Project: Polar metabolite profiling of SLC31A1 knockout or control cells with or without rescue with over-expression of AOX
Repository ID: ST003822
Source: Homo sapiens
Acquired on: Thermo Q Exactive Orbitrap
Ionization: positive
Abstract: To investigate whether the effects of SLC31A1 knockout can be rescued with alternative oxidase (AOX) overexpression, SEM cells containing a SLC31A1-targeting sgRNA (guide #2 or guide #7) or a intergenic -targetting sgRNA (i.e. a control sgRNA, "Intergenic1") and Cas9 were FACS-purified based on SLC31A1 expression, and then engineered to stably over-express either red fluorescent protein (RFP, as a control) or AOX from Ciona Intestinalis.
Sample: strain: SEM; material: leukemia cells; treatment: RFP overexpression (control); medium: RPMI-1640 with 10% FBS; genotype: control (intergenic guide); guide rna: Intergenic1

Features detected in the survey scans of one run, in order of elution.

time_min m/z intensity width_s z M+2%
5.21 241.082 3.3e4 18 - -
5.21 147.055 2.8e4 12 - -
5.23 275.076 2.8e5 21 1 -
5.23 285.071 1.2e5 19 - -
5.23 271.038 9.6e4 19 - -
5.23 304.066 8.3e4 24 - -
5.23 187.071 8.1e4 56 - -
5.23 157.061 7.8e4 75 - -
5.23 144.102 6.6e4 34 - -
5.23 140.107 5.4e4 46 - -
5.23 398.976 5.4e4 30 - -
5.23 870.940 4.5e4 37 - -
5.23 340.113 4.4e4 33 - -
5.23 215.139 4.4e4 52 - -
5.23 438.377 3.3e4 18 - -
5.23 413.081 3.1e4 18 - -
5.23 226.132 2.9e4 15 - -
5.23 258.061 2.8e4 12 - -
5.23 812.609 2.8e4 24 - -
5.23 338.341 2.6e4 84 - -
5.26 286.092 1.6e5 52 - -
5.26 697.015 1.3e5 16 1 -
5.26 491.983 1.2e5 146 - -
5.26 528.075 1.2e5 16 - -
5.26 454.054 1.0e5 18 - -
5.26 230.066 9.7e4 31 - -
5.26 103.955 5.6e4 15 - -
5.26 345.086 4.9e4 21 - -
5.26 261.060 4.9e4 40 - -
5.26 139.125 4.6e4 12 - -
5.26 535.091 3.8e4 16 - -
5.26 133.108 3.0e4 9 - -
5.26 317.097 2.8e4 10 - -
5.26 369.091 2.5e4 13 - -
5.28 86.060 2.5e5 34 - -
5.28 215.066 2.2e5 74 - -
5.28 438.059 2.1e5 21 - -
5.28 358.123 5.0e4 36 - -
5.28 940.001 4.5e4 21 - -
5.28 270.103 3.5e4 89 - -
5.28 127.050 3.3e4 36 - -
5.28 256.082 3.2e4 18 - -
5.28 197.056 3.0e4 18 - -
5.28 227.066 2.6e4 12 - -
5.28 526.022 2.5e4 16 - -
5.31 206.102 2.6e5 25 - -
5.31 173.129 1.3e5 47 - -
5.31 132.097 9.2e4 22 - -
5.31 560.043 5.8e4 41 - -
5.31 403.097 4.8e4 16 - -
5.31 385.087 4.3e4 24 - -
5.31 506.113 4.2e4 18 - -
5.31 132.061 4.2e4 16 - -
5.31 132.096 3.9e4 19 - -
5.31 229.043 3.7e4 33 - -
5.31 294.116 2.8e4 19 - -
5.33 138.116 3.4e5 43 - -
5.33 155.082 3.0e5 84 - -
5.33 215.055 1.8e5 21 - -
5.33 315.118 1.7e5 56 1 -
5.33 163.071 1.6e5 22 - -
5.33 132.107 9.6e4 25 - -
5.33 180.146 9.2e4 43 - -
5.33 287.087 8.7e4 34 - -
5.33 274.092 5.5e4 69 - -
5.33 164.055 5.4e4 31 - -
5.33 139.113 4.2e4 22 - -
5.33 140.071 4.2e4 28 - -
5.33 134.081 3.7e4 38 - -
5.33 325.102 3.6e4 27 - -
5.33 333.081 3.4e4 6 - -
5.33 145.986 3.3e4 27 - -
5.36 283.038 3.2e5 61 - -
5.36 127.061 2.0e5 16 - -
5.36 366.074 1.1e5 25 - -
5.36 209.092 1.1e5 19 - -
5.36 313.102 9.7e4 58 - -
5.36 402.095 7.4e4 28 - -
5.36 217.071 7.0e4 103 - -
5.36 174.057 6.7e4 25 - -
5.36 197.045 5.4e4 28 - -
5.36 136.076 4.5e4 59 - -
5.36 187.080 3.5e4 12 - -
5.36 128.143 3.4e4 21 - -
5.36 192.066 3.3e4 15 - -
5.36 218.139 3.2e4 24 - -
5.38 158.045 1.1e5 21 - -
5.38 175.108 9.0e4 44 - -
5.38 256.093 8.0e4 30 - -
5.38 132.106 7.7e4 27 - -
5.38 129.066 7.2e4 50 - -
5.38 182.067 6.4e4 21 - -
5.38 200.056 6.0e4 44 - -
5.38 141.123 3.8e4 16 - -
5.38 211.071 3.5e4 49 - -
5.38 136.112 3.1e4 38 - -
5.38 308.117 2.8e4 15 - -
5.41 203.055 1.2e5 62 - -
5.41 316.101 9.4e4 30 - -
5.41 459.069 8.2e4 34 - -
5.41 205.090 6.4e4 59 - -
5.41 212.055 5.0e4 75 - -
5.41 198.076 4.0e4 31 - -
5.41 209.045 3.7e4 27 - -
5.41 276.090 3.2e4 30 - -
5.41 108.044 3.1e4 49 - -
5.41 154.086 2.9e4 25 - -
5.41 156.138 2.6e4 7 - -
5.43 629.991 4.6e4 18 - -
5.43 207.018 4.5e4 49 - -
5.43 227.055 4.1e4 25 - -
5.43 127.087 3.7e4 21 - -
5.43 170.045 3.2e4 18 - -
5.43 140.034 3.2e4 19 - -
5.43 315.070 2.8e4 9 - -
5.43 332.097 2.7e4 24 - -
5.43 156.029 2.5e4 21 - -
5.46 361.123 1.3e5 44 - -
5.46 130.061 9.7e4 62 - -
5.46 288.107 8.4e4 59 - -
5.46 277.091 5.3e4 34 - -
5.46 323.086 4.3e4 30 - -
5.46 813.679 4.0e4 41 - -
5.46 113.107 2.4e4 7 - -
5.48 158.118 3.5e5 47 1 -
5.48 285.108 5.5e4 40 - -
5.48 112.051 5.0e4 16 - -
5.48 367.004 4.8e4 55 - -
5.48 185.045 3.8e4 28 - -
5.48 186.089 3.6e4 21 - -
5.48 216.123 2.9e4 38 - -
5.48 162.009 2.7e4 13 - -
5.48 271.093 2.5e4 12 - -
5.48 492.986 2.4e4 9 - -
5.50 114.066 1.1e5 40 - -
5.50 206.066 8.3e4 62 - -
5.50 205.118 6.3e4 62 - -
5.50 167.101 4.1e4 25 - -
5.50 227.212 3.7e4 21 - -
5.50 190.082 3.6e4 31 - -
5.50 193.002 3.3e4 15 - -
5.50 189.196 3.2e4 10 - -
5.50 294.054 3.1e4 18 - -
5.50 243.098 2.9e4 19 - -
5.50 217.107 2.7e4 9 - -
5.53 205.126 1.8e5 24 - -
5.53 217.118 1.0e5 38 - -
5.53 289.072 7.7e4 30 - -
5.53 292.114 6.5e4 62 - -
5.53 431.035 4.3e4 30 - -
5.53 90.547 3.7e4 33 - -
5.53 90.108 3.3e4 9 - -
5.53 482.404 2.8e4 24 - -
5.53 940.001 2.7e4 10 - -
5.55 157.050 7.2e4 27 - -
5.55 154.097 4.4e4 41 - -
5.55 160.097 3.9e4 37 - -
5.55 438.377 2.9e4 6 - -
5.58 106.086 1.4e5 21 - -
5.58 130.086 9.8e4 34 - -
5.58 169.061 5.5e4 44 - -
5.58 94.065 4.2e4 49 - -
5.58 136.039 3.9e4 37 - -
5.58 305.134 3.5e4 24 - -
5.58 142.123 3.5e4 10 - -
5.58 306.081 2.8e4 38 - -
5.60 127.073 9.2e4 22 - -
5.60 159.157 3.1e4 12 - -
5.60 133.069 2.6e4 10 - -
5.63 120.090 9.6e4 21 - -
5.63 417.019 7.1e4 28 - -
5.63 118.080 4.8e4 21 - -
5.63 536.166 3.3e4 13 - -
5.63 227.139 3.2e4 15 - -
5.63 269.113 2.9e4 13 - -
5.63 377.165 2.9e4 16 - -
5.65 162.076 3.3e5 31 - -
5.65 118.082 1.5e5 18 - -
5.65 120.061 9.6e4 21 - -
5.65 119.083 6.9e4 19 - -
5.68 176.139 2.9e5 24 - -
5.68 173.056 2.0e5 35 - -
5.68 305.102 6.8e4 24 - -
5.68 138.122 5.3e4 21 - -
5.68 259.092 5.0e4 47 - -
5.68 139.075 4.8e4 12 - -
5.68 284.041 4.5e4 28 - -
5.68 310.111 4.3e4 53 - -
5.68 236.113 2.9e4 27 - -
5.70 131.082 2.6e5 49 - -
5.70 306.098 2.4e5 25 1 -
5.70 216.087 1.7e5 40 - -
5.70 288.088 6.8e4 21 - -
5.70 139.113 6.7e4 19 - -
5.70 141.123 5.0e4 22 - -
5.70 127.050 4.5e4 12 - -
5.70 251.047 3.9e4 28 - -
5.70 116.071 3.7e4 47 - -
5.70 207.124 3.7e4 30 - -
5.70 127.087 3.4e4 10 - -
5.70 110.060 3.4e4 10 - -
5.70 420.149 3.2e4 13 - -
5.70 155.107 2.7e4 25 - -
5.73 133.099 6.6e4 44 - -
5.73 136.022 6.5e4 162 - -
5.73 80.049 4.6e4 105 - -
5.73 392.118 4.3e4 81 - -
5.73 198.149 3.9e4 50 - -
5.73 261.108 2.9e4 19 - -
5.75 197.092 1.1e5 24 - -
5.75 132.107 9.9e4 18 - -
5.75 362.080 8.7e4 49 - -
5.75 228.232 6.1e4 46 - -
5.75 358.367 5.3e4 72 - -
5.75 154.074 5.2e4 37 - -
5.75 198.185 4.5e4 35 - -
5.75 118.094 3.2e4 9 - -
5.75 115.050 2.6e4 13 - -
5.78 132.107 1.0e5 7 - -
5.78 294.082 8.3e4 35 - -
5.78 275.070 6.9e4 18 - -
5.78 79.029 5.8e4 293 - -
5.78 91.107 5.5e4 46 - -
5.78 293.098 4.8e4 13 - -
5.78 203.175 4.7e4 29 - -
5.78 319.081 4.2e4 16 - -
5.78 118.052 3.7e4 16 - -
5.78 818.926 3.0e4 10 - -
5.78 132.110 2.8e4 9 - -
5.80 127.039 1.8e5 41 - -
5.80 240.142 5.5e4 86 - -
5.80 180.032 4.9e4 55 - -
5.80 192.138 4.6e4 24 - -
5.82 289.091 2.1e5 38 - -
5.82 102.051 1.0e5 16 - -
5.82 371.314 4.7e4 107 - -
5.82 120.056 3.9e4 44 - -
5.82 128.101 3.4e4 12 - -
5.82 89.071 3.4e4 13 - -
5.85 132.066 3.2e5 18 - -
5.85 319.065 1.4e5 37 - -
5.85 253.082 1.1e5 24 - -
5.85 498.027 5.8e4 37 - -
5.85 195.088 4.8e4 114 - -
5.85 210.061 4.5e4 58 - -
5.85 358.123 4.0e4 15 - -
5.85 120.073 3.7e4 21 - -
5.85 403.004 3.0e4 13 - -
5.87 102.051 1.7e5 10 - -
5.87 190.071 1.5e5 31 - -
5.87 225.087 1.4e5 25 - -
5.87 202.091 5.7e4 80 - -
5.87 318.117 5.6e4 50 - -
5.87 139.076 5.0e4 9 - -
5.87 287.123 4.3e4 50 - -
5.87 179.064 4.3e4 83 - -
5.87 245.194 4.1e4 58 - -
5.87 187.108 4.1e4 38 - -
5.87 197.056 3.6e4 15 - -
5.87 275.104 3.0e4 15 - -
5.90 390.119 1.2e5 46 - -
5.90 134.118 1.1e5 29 - -
5.90 205.082 5.6e4 55 - -
5.90 147.077 5.6e4 86 - -
5.90 290.269 5.3e4 62 - -
5.90 302.067 5.0e4 28 - -
5.90 311.179 4.3e4 46 - -
5.90 294.054 4.2e4 13 - -
5.90 438.123 4.1e4 12 - -
5.90 913.007 4.1e4 15 - -
5.90 174.113 4.1e4 56 - -
5.90 142.086 3.8e4 56 - -
5.90 204.100 3.7e4 19 - -
5.92 320.077 1.4e5 28 - -
5.92 121.063 8.4e4 37 - -
5.92 113.023 7.9e4 25 - -
5.92 338.088 6.0e4 34 - -
5.92 150.027 4.7e4 46 - -
5.92 153.091 3.5e4 50 - -
5.92 732.549 3.4e4 18 - -
5.92 263.070 2.8e4 22 - -
5.95 185.165 5.5e4 41 - -
5.97 102.059 1.7e5 9 - -
5.97 247.109 1.1e5 22 - -
5.97 144.085 9.4e4 29 - -
5.97 198.043 6.9e4 41 - -
5.97 94.065 4.2e4 62 - -
5.97 90.547 4.2e4 27 - -
5.97 135.055 4.1e4 22 - -
5.97 127.087 4.1e4 9 - -
5.97 218.114 3.8e4 25 - -
5.97 99.055 3.5e4 59 - -
5.97 227.139 3.5e4 13 - -
5.97 186.089 3.4e4 12 - -
5.97 217.107 3.4e4 18 - -
5.97 384.150 2.8e4 24 - -
6.00 232.154 2.1e5 19 - -
6.00 270.120 1.3e5 19 - -
6.00 912.005 1.0e5 24 - -
6.00 213.160 8.3e4 160 - -
6.00 193.134 5.6e4 83 - -
6.00 120.085 5.3e4 21 - -
6.00 132.081 5.1e4 24 - -
6.00 457.303 4.5e4 21 - -
6.00 207.124 4.2e4 38 - -
6.00 131.034 3.9e4 22 - -
6.00 236.113 3.8e4 55 - -
6.00 352.320 3.6e4 22 - -
6.02 100.112 3.4e5 104 - -
6.02 120.070 1.6e5 35 - -
6.02 120.061 1.5e5 40 - -
6.02 113.071 9.6e4 49 - -
6.02 120.071 5.7e4 46 - -
6.02 294.227 3.9e4 55 - -
6.02 212.149 2.7e4 13 - -
6.04 104.053 2.3e5 22 - -
6.04 160.060 1.7e5 37 - -
6.04 120.069 1.5e5 38 - -
6.04 146.060 1.2e5 19 - -
6.04 272.135 1.2e5 19 - -
6.04 836.906 9.6e4 27 1 27
6.04 120.100 7.1e4 24 - -
6.04 144.081 6.9e4 25 - -
6.04 286.139 6.7e4 77 - -
6.04 235.081 5.7e4 19 - -
6.04 300.064 4.9e4 62 - -
6.04 307.076 4.6e4 9 - -
6.04 277.103 4.6e4 32 - -
6.04 306.081 3.8e4 10 - -
6.04 142.123 3.7e4 49 - -
6.04 235.100 3.6e4 16 - -
6.04 170.060 3.2e4 18 - -
6.07 109.063 3.0e5 22 - -
6.07 74.060 2.0e5 43 - -
6.07 104.059 1.2e5 31 - -
6.07 103.052 9.0e4 34 - -
6.07 229.099 8.4e4 21 - -
6.07 155.075 7.8e4 21 - -
6.07 159.092 7.2e4 19 - -
6.07 721.502 7.0e4 27 - -
6.07 258.061 4.3e4 16 - -
6.07 158.076 3.9e4 19 - -
6.07 182.190 3.8e4 74 - -
6.07 209.154 3.7e4 9 - -
6.07 107.065 3.5e4 12 - -
6.07 377.165 3.3e4 7 - -
6.09 250.109 1.8e5 13 - -
6.09 461.358 1.2e5 109 1 -
6.09 336.128 5.8e4 18 - -
6.09 313.175 4.7e4 22 - -
6.09 151.058 4.5e4 18 - -
6.09 384.294 4.2e4 7 - -
6.09 227.212 4.0e4 52 - -
6.09 305.134 3.9e4 12 - -
6.09 110.060 3.8e4 15 - -
6.09 852.881 3.4e4 12 - -
6.09 310.111 3.3e4 13 - -
6.09 257.113 3.0e4 18 - -
6.09 209.044 2.9e4 9 - -
6.12 137.045 1.5e5 19 - -
6.12 466.906 1.4e5 22 - -
6.12 576.002 1.3e5 50 1 -
6.12 157.072 6.2e4 28 - -
6.12 185.111 3.8e4 24 - -
6.12 337.104 3.7e4 10 - -
6.12 271.128 3.4e4 12 - -
6.12 354.119 3.2e4 27 - -
6.12 203.062 3.2e4 12 - -
6.12 440.942 3.2e4 22 - -
6.12 178.036 3.2e4 13 - -
6.14 140.044 1.2e5 24 - -
6.14 175.090 4.9e4 86 - -
6.14 410.939 4.3e4 40 - -
6.14 136.112 3.0e4 15 - -
6.17 477.949 7.0e4 27 - -
6.17 198.185 3.0e4 40 - -
6.19 233.085 7.3e4 34 - -
6.19 345.086 6.0e4 62 - -
6.19 452.928 5.9e4 24 - -
6.19 102.028 5.8e4 18 - -
6.19 319.093 4.0e4 47 - -
6.22 169.015 3.8e4 34 - -
6.22 578.000 2.9e4 24 - -
6.22 286.248 2.8e4 37 - -
6.22 385.087 2.8e4 12 - -
6.24 102.060 6.3e4 18 - -
6.24 331.002 5.3e4 92 - -
6.24 90.547 4.8e4 16 - -
6.24 311.037 3.0e4 15 - -
6.24 185.045 2.6e4 10 - -
6.27 256.082 2.3e4 19 - -
6.29 182.067 2.0e5 16 - -
6.29 352.013 7.7e4 31 - -
6.29 846.896 4.6e4 34 - -
6.29 215.074 4.6e4 28 - -
6.29 192.138 3.0e4 18 - -
6.29 89.071 3.0e4 31 - -
6.29 212.149 2.5e4 15 - -
6.32 335.015 5.8e4 34 - -
6.32 198.062 3.6e4 12 - -
